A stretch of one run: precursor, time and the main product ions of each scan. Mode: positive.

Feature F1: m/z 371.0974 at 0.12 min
Peak	Mass	Abundance
1	91.0567	12
2	111.0431	4
3	129.0535	4
4	133.0844	3
5	149.0436	8
6	158.9625	8
7	164.9202	3
8	200.8614	20
9	256.9244	10
10	266.9972	5
11	268.2612	7
12	268.9762	7
13	274.9341	6
14	276.8878	5
15	281.0488	4
16	285.0075	100
17	299.0602	4
18	328.0803	4
19	343.2565	8
20	355.0669	36

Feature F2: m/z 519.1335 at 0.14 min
Peak	Mass	Abundance
1	106.9937	33
2	107.9659	100
3	157.9480	31
4	158.9626	93
5	164.9177	61
6	207.8295	29
7	246.0616	27
8	251.8934	25
9	256.9669	33
10	282.9064	29
11	364.8642	81
12	378.8881	42
13	421.6800	27
14	459.2369	44
15	463.0927	38
16	491.0825	77

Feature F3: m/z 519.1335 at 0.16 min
Peak	Mass	Abundance
1	281.0313	19
2	382.9911	43
3	383.9904	14
4	404.8447	24
5	457.2354	11
6	459.2721	30
7	460.4527	12
8	475.0909	16
9	476.0744	13
10	477.0421	14
11	477.8914	28
12	484.5032	12
13	491.0186	21
14	500.3333	33
15	501.0988	100
16	502.0510	66
17	503.1055	45
18	507.4395	70
19	508.1612	14
20	509.4254	19
21	510.2838	30
22	513.0571	13

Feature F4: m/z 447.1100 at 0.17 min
Peak	Mass	Abundance
1	91.0564	10
2	149.0225	9
3	149.0439	39
4	151.0404	10
5	158.9628	25
6	167.0545	13
7	174.9364	17
8	184.8842	7
9	187.0953	18
10	207.0640	9
11	234.8954	7
12	241.1026	19
13	261.0716	75
14	326.9801	13
15	328.8801	15
16	341.0173	11
17	342.0130	8
18	343.0127	47
19	359.0269	14
20	360.0258	12
21	361.0233	100
22	389.1178	19

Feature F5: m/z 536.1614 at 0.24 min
Peak	Mass	Abundance
1	149.0437	44
2	167.0542	14
3	221.0824	11
4	223.0619	8
5	225.0410	4
6	239.0927	6
7	281.0490	66
8	299.0595	100
9	326.9631	4
10	341.0149	9
11	344.9734	26
12	359.0258	15
13	415.0329	38
14	520.9145	3

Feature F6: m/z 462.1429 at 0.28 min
Peak	Mass	Abundance
1	418.0857	6
2	427.1708	5
3	444.1708	17
4	445.0964	100
5	453.1653	6

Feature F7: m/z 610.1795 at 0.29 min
Peak	Mass	Abundance
1	91.0568	4
2	149.0438	13
3	167.0539	4
4	221.0826	27
5	239.0931	13
6	281.0493	11
7	285.0077	36
8	299.0596	20
9	344.9737	5
10	355.0670	100
11	400.9818	10
12	415.0333	8
13	418.9924	7

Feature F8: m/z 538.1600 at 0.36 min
Peak	Mass	Abundance
1	280.9707	7
2	281.9982	5
3	282.9821	10
4	505.0965	36
5	519.4154	6
6	520.3177	26
7	521.1328	100
8	521.9867	4

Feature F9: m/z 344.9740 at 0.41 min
Peak	Mass	Abundance
1	175.0350	3
2	185.0660	4
3	199.0044	6
4	213.0517	10
5	217.0746	3
6	227.1597	4
7	231.1593	4
8	233.0738	6
9	281.2522	3
10	283.2362	4
11	285.1106	4
12	299.1129	5
13	301.0993	8
14	309.1284	6
15	317.1031	4
16	326.1651	21
17	327.1472	100
18	328.1820	10
19	328.9742	7
20	335.8116	3

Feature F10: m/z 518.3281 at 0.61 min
Peak	Mass	Abundance
1	447.2543	4
2	456.1362	4
3	458.3129	8
4	459.2638	6
5	461.3612	4
6	472.1315	4
7	474.2584	11
8	475.2598	5
9	482.3807	8
10	483.3956	21
11	487.4637	4
12	495.7308	4
13	498.0838	4
14	499.2924	8
15	500.3239	70
16	501.2832	60
17	502.3281	6
18	507.1971	100
19	508.7079	14
20	509.6866	31
21	510.4847	8
22	512.7547	7

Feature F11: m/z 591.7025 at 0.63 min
Peak	Mass	Abundance
1	341.3059	10
2	421.2280	5
3	434.1410	5
4	463.2258	7
5	494.3848	10
6	505.2849	7
7	532.2720	10
8	547.2757	10
9	548.2412	17
10	549.4205	6
11	550.8632	7
12	556.6011	23
13	557.3764	22
14	570.4122	5
15	571.2562	7
16	574.2799	95
17	575.3187	99
18	580.7158	100
19	581.5712	8
20	583.0729	27
21	583.9734	57
22	586.2225	11

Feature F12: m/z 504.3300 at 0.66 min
Peak	Mass	Abundance
1	281.0333	11
2	282.0900	9
3	363.2433	16
4	373.3662	18
5	415.0982	9
6	416.1244	7
7	442.2690	8
8	444.3102	6
9	445.2322	7
10	459.2339	8
11	460.2664	22
12	468.4096	11
13	469.2692	43
14	476.2439	8
15	485.4211	7
16	486.3211	100
17	487.2748	91
18	488.5261	8
19	492.7285	70
20	494.9694	25
21	495.8871	39
22	498.2094	26

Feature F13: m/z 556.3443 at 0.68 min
Peak	Mass	Abundance
1	297.2510	4
2	371.2623	6
3	384.2759	4
4	412.3982	4
5	415.2507	12
6	435.2521	5
7	456.2776	3
8	493.2848	7
9	494.1821	7
10	496.3008	3
11	510.2034	4
12	511.1721	4
13	512.3025	12
14	513.2858	13
15	520.1878	11
16	521.3207	13
17	525.7563	3
18	534.0858	6
19	538.1966	100
20	539.3993	83
21	547.5455	45
22	548.3707	8

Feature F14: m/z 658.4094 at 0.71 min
Peak	Mass	Abundance
1	367.1978	5
2	375.1919	6
3	497.4290	7
4	561.5956	6
5	597.3138	11
6	598.3368	5
7	599.1738	6
8	605.5506	6
9	614.2634	16
10	615.3323	11
11	616.4766	5
12	622.2924	17
13	623.3542	23
14	631.1371	9
15	638.3940	8
16	639.5060	11
17	640.3108	75
18	641.3822	100
19	645.9195	37
20	646.8715	6
21	649.0676	30
22	650.1086	51

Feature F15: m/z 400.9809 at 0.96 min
Peak	Mass	Abundance
1	199.1423	7
2	281.1734	6
3	283.1927	11
4	296.2154	7
5	299.2114	21
6	300.1756	36
7	301.1811	21
8	311.3455	8
9	327.0378	7
10	329.0764	6
11	341.1919	6
12	345.1661	10
13	357.0054	22
14	365.3070	16
15	368.8209	9
16	382.4181	20
17	383.1989	100
18	384.0907	23
19	385.0603	9
20	385.9136	17
21	391.9483	28
22	392.7459	18

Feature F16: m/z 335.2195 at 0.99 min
Peak	Mass	Abundance
1	93.9379	3
2	95.0852	4
3	149.0221	6
4	184.9208	4
5	235.2991	3
6	245.8992	3
7	258.3000	3
8	301.8479	4
9	335.2159	100

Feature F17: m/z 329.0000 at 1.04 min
Peak	Mass	Abundance
1	97.0808	5
2	111.1178	3
3	121.0376	4
4	131.1328	4
5	144.9904	4
6	171.0695	4
7	175.0351	12
8	177.0332	6
9	187.1108	7
10	199.1416	5
11	213.1783	3
12	215.0690	11
13	227.1427	4
14	229.1632	8
15	247.0547	4
16	250.9761	47
17	252.9556	100
18	269.0951	4
19	283.1129	4
20	310.2307	8
21	311.2196	100
22	312.1322	7

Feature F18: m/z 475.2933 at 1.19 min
Peak	Mass	Abundance
1	363.1344	11
2	415.1622	6
3	416.2714	19
4	419.2219	100
5	457.2020	15
6	458.1556	7

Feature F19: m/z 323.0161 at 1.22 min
Peak	Mass	Abundance
1	98.9836	1
2	175.0010	1
3	251.0318	3
4	267.0410	2
5	295.0215	3
6	296.0246	1
7	304.0218	12
8	305.0248	4
9	323.0157	100

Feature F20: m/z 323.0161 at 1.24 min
Peak	Mass	Abundance
1	137.0980	4
2	141.1596	5
3	183.0672	4
4	195.0520	5
5	207.0398	8
6	210.1341	11
7	211.0548	5
8	212.9805	6
9	245.1176	7
10	249.1632	7
11	261.2477	5
12	263.2469	7
13	266.9684	7
14	277.1910	12
15	279.0694	7
16	286.2024	4
17	287.9637	21
18	295.1594	7
19	304.2462	11
20	305.1140	100
21	306.1052	34
22	314.9997	6

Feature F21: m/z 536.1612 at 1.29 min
Peak	Mass	Abundance
1	149.0435	45
2	167.0538	13
3	221.0825	11
4	223.0616	8
5	225.0403	3
6	239.0931	4
7	281.0488	65
8	299.0591	100
9	326.9625	4
10	341.0145	9
11	344.9731	23
12	359.0253	14
13	415.0327	36
14	520.9128	9

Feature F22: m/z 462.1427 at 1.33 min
Peak	Mass	Abundance
1	297.0785	3
2	400.4943	7
3	402.1792	4
4	403.1036	4
5	404.0263	4
6	408.8781	5
7	413.2541	5
8	417.2168	15
9	418.1833	4
10	420.0817	4
11	426.2935	5
12	427.0080	8
13	431.1651	28
14	433.1895	4
15	439.8291	5
16	444.2529	34
17	445.1881	100
18	453.0672	8
19	453.9745	6
20	457.1413	4
21	462.1391	26

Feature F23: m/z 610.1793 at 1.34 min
Peak	Mass	Abundance
1	91.0568	3
2	149.0434	12
3	167.0538	4
4	221.0824	26
5	239.0927	12
6	281.0489	13
7	285.0072	33
8	299.0594	21
9	344.9737	5
10	355.0667	100
11	400.9816	8
12	415.0329	7
13	418.9903	7
14	425.3214	6

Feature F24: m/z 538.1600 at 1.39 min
Peak	Mass	Abundance
1	149.0437	73
2	150.0428	12
3	151.0400	18
4	167.0543	13
5	221.0820	14
6	223.0632	14
7	281.0491	60
8	282.0494	25
9	283.0461	72
10	299.0591	82
11	300.0596	42
12	301.0565	100
13	343.0121	11
14	344.9739	13
15	345.9754	11
16	346.9716	35
17	361.0237	17
18	416.0359	9
19	417.0313	54
20	460.9450	22
21	521.9136	39
22	522.9126	31

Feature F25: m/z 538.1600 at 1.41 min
Peak	Mass	Abundance
1	281.0308	9
2	281.9725	4
3	283.0106	12
4	339.3465	3
5	353.2254	4
6	433.2305	4
7	505.0958	33
8	519.5289	7
9	520.3238	30
10	521.1376	100
11	528.9937	5

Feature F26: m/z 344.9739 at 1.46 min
Peak	Mass	Abundance
1	226.2300	3
2	233.0858	10
3	271.1166	3
4	299.1965	4
5	309.2657	4
6	313.2611	4
7	327.1401	100
8	328.1137	8
9	328.8915	11

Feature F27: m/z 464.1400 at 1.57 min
Peak	Mass	Abundance
1	123.0547	25
2	134.1262	21
3	135.0648	19
4	152.8448	20
5	165.8887	24
6	185.1661	32
7	191.9764	27
8	197.0198	34
9	266.7349	22
10	285.1208	23
11	404.9380	100
12	415.4886	26
13	445.9970	42
14	450.4060	22
15	456.0370	25

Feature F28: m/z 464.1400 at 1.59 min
Peak	Mass	Abundance
1	306.1302	3
2	310.3152	5
3	341.3083	4
4	366.3144	4
5	367.2263	3
6	382.3549	4
7	389.0629	4
8	404.1673	6
9	406.1880	3
10	408.3434	5
11	419.4020	4
12	420.2053	9
13	421.0858	6
14	428.2569	8
15	429.2648	6
16	431.1382	4
17	446.1855	100
18	447.1223	62
19	455.0121	11
20	455.9082	14
21	456.6758	4
22	457.9692	9

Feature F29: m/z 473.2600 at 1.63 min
Peak	Mass	Abundance
1	198.9602	5
2	319.1270	6
3	323.0328	6
4	328.8496	6
5	357.1572	9
6	359.1653	8
7	387.2948	8
8	401.2655	10
9	413.1378	41
10	415.2178	7
11	417.3001	19
12	427.3779	12
13	428.2729	12
14	429.2961	24
15	430.1060	6
16	431.1814	30
17	437.2722	12
18	455.2157	100
19	456.1952	53
20	459.5137	9
21	465.3446	13
22	467.0739	13

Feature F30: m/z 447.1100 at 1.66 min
Peak	Mass	Abundance
1	289.1193	4
2	343.0233	4
3	387.1520	4
4	402.3187	3
5	403.2219	6
6	416.2747	4
7	428.4348	6
8	429.2013	30
9	430.2255	16
10	431.0705	100
11	437.9145	4
12	438.8379	8

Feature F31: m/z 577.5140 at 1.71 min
Peak	Mass	Abundance
1	239.2962	22
2	247.1645	11
3	265.2273	31
4	397.3516	11
5	479.3369	23
6	480.3426	14
7	503.4261	10
8	516.1946	13
9	518.4362	13
10	521.3353	11
11	522.2169	14
12	532.3066	21
13	533.3442	17
14	534.3609	21
15	541.5449	18
16	543.2106	16
17	559.2674	100
18	560.2308	100
19	561.1266	95
20	566.1966	40
21	568.9778	59
22	571.0135	15

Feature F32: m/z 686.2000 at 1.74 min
Peak	Mass	Abundance
1	221.0495	8
2	283.0668	5
3	341.0113	8
4	341.9842	7
5	343.0130	13
6	355.0760	16
7	356.1091	11
8	357.1819	11
9	429.1395	50
10	430.0693	47
11	431.0545	100
12	588.4366	9
13	599.4597	6
14	628.5047	5
15	642.3918	6
16	644.2670	7
17	651.3426	6
18	652.3754	5
19	668.4204	49
20	669.3010	16
21	674.5086	49
22	676.9521	5

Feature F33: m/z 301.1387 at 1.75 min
Peak	Mass	Abundance
1	115.1084	3
2	169.9419	3
3	182.8117	4
4	229.1288	3
5	240.2280	9
6	245.0837	5
7	299.3171	3
8	301.1397	100

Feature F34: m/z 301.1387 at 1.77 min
Peak	Mass	Abundance
1	128.9615	5
2	179.1452	5
3	191.1275	9
4	197.0499	5
5	203.0779	8
6	212.0844	6
7	227.1430	21
8	238.9565	5
9	240.2772	18
10	241.2730	9
11	244.1753	10
12	255.2130	14
13	256.1884	5
14	257.1237	6
15	258.1265	6
16	258.7912	8
17	265.1833	14
18	273.2670	14
19	283.2067	100
20	284.1850	24
21	292.9465	14
22	299.0859	5

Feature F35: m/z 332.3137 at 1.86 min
Peak	Mass	Abundance
1	108.0562	14
2	109.0950	6
3	122.0170	28
4	175.0490	6
5	213.1196	6
6	243.1853	8
7	254.0180	7
8	254.9868	9
9	270.0876	7
10	277.1785	8
11	284.3300	12
12	288.1557	14
13	289.0077	7
14	290.2156	30
15	291.2645	10
16	296.1353	6
17	302.1485	6
18	314.1526	100
19	315.1490	48
20	316.1688	10
21	319.1703	7
22	324.2525	7

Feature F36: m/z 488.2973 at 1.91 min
Peak	Mass	Abundance
1	119.0337	8
2	327.2855	5
3	397.1765	6
4	398.0390	5
5	400.1827	5
6	401.0349	9
7	415.2482	100
8	429.1853	11
9	430.2539	4
10	435.2628	5
11	442.2585	4
12	443.3727	6
13	444.2443	11
14	445.3686	7
15	452.2230	7
16	453.1876	6
17	470.2469	47
18	471.2507	35
19	472.0557	7
20	478.9492	20
21	480.0907	8
22	482.3413	6

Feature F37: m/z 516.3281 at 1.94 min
Peak	Mass	Abundance
1	290.1099	10
2	361.3752	8
3	415.1317	10
4	428.9933	8
5	442.2238	8
6	453.6905	11
7	456.1632	10
8	457.3603	9
9	459.3618	11
10	460.1532	14
11	467.2410	9
12	472.1428	16
13	473.3446	9
14	480.2700	10
15	481.1484	23
16	482.0987	10
17	496.2802	8
18	498.2223	74
19	499.1565	100
20	500.0084	24
21	503.8790	8
22	507.2763	36

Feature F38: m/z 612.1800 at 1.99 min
Peak	Mass	Abundance
1	141.0506	5
2	149.0439	19
3	164.8662	6
4	221.0828	29
5	223.0786	11
6	239.0928	17
7	281.0493	14
8	283.0453	9
9	285.0081	28
10	286.0082	9
11	287.0034	27
12	296.9013	6
13	299.0582	15
14	301.0562	12
15	355.0667	60
16	356.0675	40
17	357.0643	100
18	400.9709	8
19	402.9777	10
20	417.0306	9
21	420.9938	9
22	539.6456	5

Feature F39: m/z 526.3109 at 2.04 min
Peak	Mass	Abundance
1	341.3539	21
2	385.2464	10
3	421.2405	5
4	482.0141	5
5	507.3411	5
6	508.2960	100
7	509.2886	19
8	517.0930	6
9	517.7993	11

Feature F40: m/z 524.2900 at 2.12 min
Peak	Mass	Abundance
1	184.0211	5
2	339.2773	44
3	419.2442	4
4	437.3455	5
5	480.2822	4
6	481.2756	5
7	503.0243	3
8	505.5452	9
9	506.2692	100
10	507.0923	18
11	515.0742	5
12	516.0105	6

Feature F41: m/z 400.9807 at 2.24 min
Peak	Mass	Abundance
1	227.1227	7
2	269.1967	6
3	283.2858	8
4	295.3437	4
5	299.1217	13
6	300.1501	20
7	301.1858	17
8	311.1762	8
9	313.1897	4
10	327.1146	4
11	329.0376	7
12	337.3661	5
13	339.2024	5
14	342.2082	5
15	355.3575	8
16	357.3852	15
17	365.0990	11
18	382.1196	8
19	383.1800	100
20	384.1009	28
21	385.9469	23
22	391.7419	10

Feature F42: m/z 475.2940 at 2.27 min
Peak	Mass	Abundance
1	363.1542	8
2	415.2486	4
3	416.1802	23
4	419.1965	100
5	457.1914	16
6	458.1939	4
7	466.5562	5

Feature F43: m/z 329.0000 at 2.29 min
Peak	Mass	Abundance
1	135.0623	3
2	174.9240	13
3	177.0295	6
4	215.2484	4
5	229.1253	3
6	250.9516	50
7	252.9539	100
8	310.3272	6
9	311.1859	43
10	312.1600	6
11	320.3273	3

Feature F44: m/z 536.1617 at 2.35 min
Peak	Mass	Abundance
1	149.0437	46
2	167.0543	13
3	221.0825	10
4	223.0618	9
5	239.0929	5
6	281.0491	66
7	299.0595	100
8	326.9625	4
9	341.0153	7
10	344.9736	25
11	359.0256	14
12	415.0333	33
13	520.9135	9

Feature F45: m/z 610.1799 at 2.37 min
Peak	Mass	Abundance
1	91.0565	15
2	149.0436	35
3	167.0539	9
4	184.0723	9
5	221.0825	53
6	225.0398	6
7	239.0927	32
8	266.9966	5
9	268.9757	5
10	281.0486	28
11	285.0074	100
12	299.0593	45
13	344.9742	20
14	355.0666	89
15	359.0270	3
16	400.9813	21
17	415.0366	5
18	418.9909	15

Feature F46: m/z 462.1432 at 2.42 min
Peak	Mass	Abundance
1	402.4527	4
2	443.4853	7
3	444.1781	32
4	445.1312	100

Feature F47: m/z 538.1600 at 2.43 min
Peak	Mass	Abundance
1	149.0436	77
2	151.0402	13
3	167.0540	15
4	221.0833	14
5	223.0623	11
6	281.0489	59
7	282.0496	24
8	283.0461	58
9	299.0594	89
10	300.0606	38
11	301.0565	100
12	344.9728	16
13	345.9747	11
14	346.9710	28
15	353.2667	12
16	361.0233	19
17	415.0345	10
18	416.0339	10
19	417.0315	65
20	460.9460	21
21	521.9147	40
22	522.9130	32

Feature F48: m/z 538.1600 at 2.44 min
Peak	Mass	Abundance
1	281.0153	8
2	282.0442	4
3	282.9880	10
4	353.2523	6
5	433.3275	3
6	505.0891	34
7	519.4380	6
8	520.2916	33
9	521.1200	100
10	521.8663	8
11	529.3516	3

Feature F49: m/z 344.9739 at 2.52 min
Peak	Mass	Abundance
1	233.0723	12
2	245.2076	4
3	271.1673	3
4	299.2592	4
5	301.1465	3
6	313.2690	6
7	315.1199	5
8	317.2075	4
9	326.3396	14
10	327.1385	100
11	328.1973	8
12	329.0382	14

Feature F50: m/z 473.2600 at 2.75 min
Peak	Mass	Abundance
1	325.2201	5
2	351.2021	6
3	375.2701	5
4	401.2313	8
5	411.2172	7
6	412.1572	6
7	413.1349	28
8	415.3884	9
9	416.2526	8
10	417.2678	16
11	429.2135	26
12	430.2028	6
13	431.0845	34
14	437.2411	7
15	438.2468	10
16	451.0450	7
17	452.7689	5
18	455.1303	100
19	456.2179	41
20	459.2690	7
21	463.9167	12
22	464.7015	9

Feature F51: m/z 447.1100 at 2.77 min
Peak	Mass	Abundance
1	293.1708	3
2	403.2176	8
3	416.1663	6
4	428.0632	8
5	429.0801	88
6	430.0217	26
7	431.0740	100
8	438.7817	7
9	447.1070	10

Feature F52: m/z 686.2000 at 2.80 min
Peak	Mass	Abundance
1	221.1468	7
2	281.0690	5
3	341.1240	10
4	342.0895	8
5	343.0135	9
6	355.1554	8
7	356.1215	8
8	357.0823	24
9	429.0465	53
10	430.0735	35
11	431.0670	100
12	447.1913	5
13	588.4628	7
14	624.4741	4
15	625.9352	6
16	642.3303	11
17	644.3013	4
18	664.2562	7
19	668.2149	39
20	669.2619	38
21	672.0479	6
22	674.4593	13

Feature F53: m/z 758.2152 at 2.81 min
Peak	Mass	Abundance
1	90.1259	5
2	149.0433	28
3	164.1921	6
4	184.0719	100
5	221.0828	17
6	225.0419	11
7	239.0919	7
8	246.0676	5
9	281.0488	29
10	295.6740	6
11	299.0598	34
12	341.0143	18
13	344.9715	12
14	355.0669	17
15	359.0259	25
16	415.0324	21
17	444.4896	6
18	452.1844	6
19	458.5041	6
20	487.7541	6
21	637.6011	7
22	692.1372	6

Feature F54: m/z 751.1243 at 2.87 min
Peak	Mass	Abundance
1	716.1291	94
2	732.9938	13
3	734.1230	100
4	734.8893	3

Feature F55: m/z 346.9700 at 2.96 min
Peak	Mass	Abundance
1	108.0435	100
2	109.0466	4
3	136.0606	3
4	254.0435	6
5	262.8943	4
6	269.9778	7
7	311.0428	6
8	329.0481	25
9	335.3108	4

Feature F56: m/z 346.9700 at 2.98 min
Peak	Mass	Abundance
1	108.1208	13
2	275.0851	3
3	287.0633	5
4	301.2337	5
5	303.2232	4
6	304.1104	3
7	305.1534	5
8	311.3223	6
9	317.6718	3
10	319.1593	5
11	329.0219	100
12	330.0177	5
13	330.9415	4

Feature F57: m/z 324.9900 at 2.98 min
Peak	Mass	Abundance
1	109.1002	43
2	165.0862	71
3	255.1554	35
4	269.1285	100
5	297.0039	53
6	306.0279	47
7	309.9596	48
8	313.0034	45

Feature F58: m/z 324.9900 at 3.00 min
Peak	Mass	Abundance
1	225.1913	3
2	249.2041	6
3	255.1130	7
4	265.0884	7
5	269.0489	23
6	273.1833	3
7	279.1590	5
8	281.2234	9
9	283.1637	6
10	289.1527	14
11	290.1609	11
12	306.1756	9
13	307.1503	100
14	308.1607	20
15	315.8922	6
16	316.8340	4

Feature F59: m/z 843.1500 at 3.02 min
Peak	Mass	Abundance
1	411.0571	66
2	412.0414	100
3	808.1108	32

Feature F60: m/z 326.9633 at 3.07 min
Peak	Mass	Abundance
1	133.0470	4
2	175.0274	7
3	250.9656	100
4	253.3189	3
5	267.2147	6
6	271.0869	6
7	281.1727	3
8	297.0533	4
9	308.2656	10
10	309.1542	30
11	318.0634	4
12	326.9660	13

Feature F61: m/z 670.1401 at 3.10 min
Peak	Mass	Abundance
1	463.4774	4
2	522.4250	4
3	562.9775	4
4	571.4667	10
5	572.5451	10
6	583.2404	5
7	594.3511	4
8	595.4539	5
9	606.7722	5
10	610.2079	4
11	623.3006	4
12	626.1255	15
13	634.1400	5
14	635.3809	8
15	644.1111	4
16	651.2974	5
17	652.2639	52
18	653.1879	100
19	654.9773	7
20	658.7246	6
21	660.9399	19
22	661.8172	4

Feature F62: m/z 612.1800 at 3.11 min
Peak	Mass	Abundance
1	91.0567	7
2	149.0434	22
3	221.0821	33
4	222.0834	9
5	223.0786	11
6	239.0926	20
7	241.0913	6
8	281.0480	11
9	283.0472	9
10	285.0071	34
11	286.0066	12
12	287.0038	29
13	299.0599	12
14	301.0571	15
15	346.9739	6
16	355.0665	64
17	356.0671	38
18	357.0646	100
19	402.9812	13
20	417.0333	8
21	420.9873	7
22	595.9371	6

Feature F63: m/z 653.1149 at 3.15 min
Peak	Mass	Abundance
1	263.1808	5
2	351.2135	4
3	369.2129	5
4	454.5512	6
5	467.4465	14
6	468.4406	12
7	497.7744	5
8	517.2939	5
9	518.0910	5
10	555.4222	4
11	593.3359	4
12	608.3838	6
13	609.3759	5
14	617.1489	8
15	618.2479	6
16	631.2910	6
17	634.4139	24
18	635.2529	100
19	636.2550	49
20	637.0771	6
21	638.2060	4
22	644.6788	6

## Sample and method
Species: Homo sapiens
Instrument: LTQ Orbitrap Velos
Preparation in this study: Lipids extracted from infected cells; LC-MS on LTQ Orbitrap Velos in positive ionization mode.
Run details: time: 24 h post-infection; strain: 2B4; method: lipidomics, positive ionization, LTQ Orbitrap Velos; material: cells; dose: MOI 5; treatment: icSARS-CoV infection
Data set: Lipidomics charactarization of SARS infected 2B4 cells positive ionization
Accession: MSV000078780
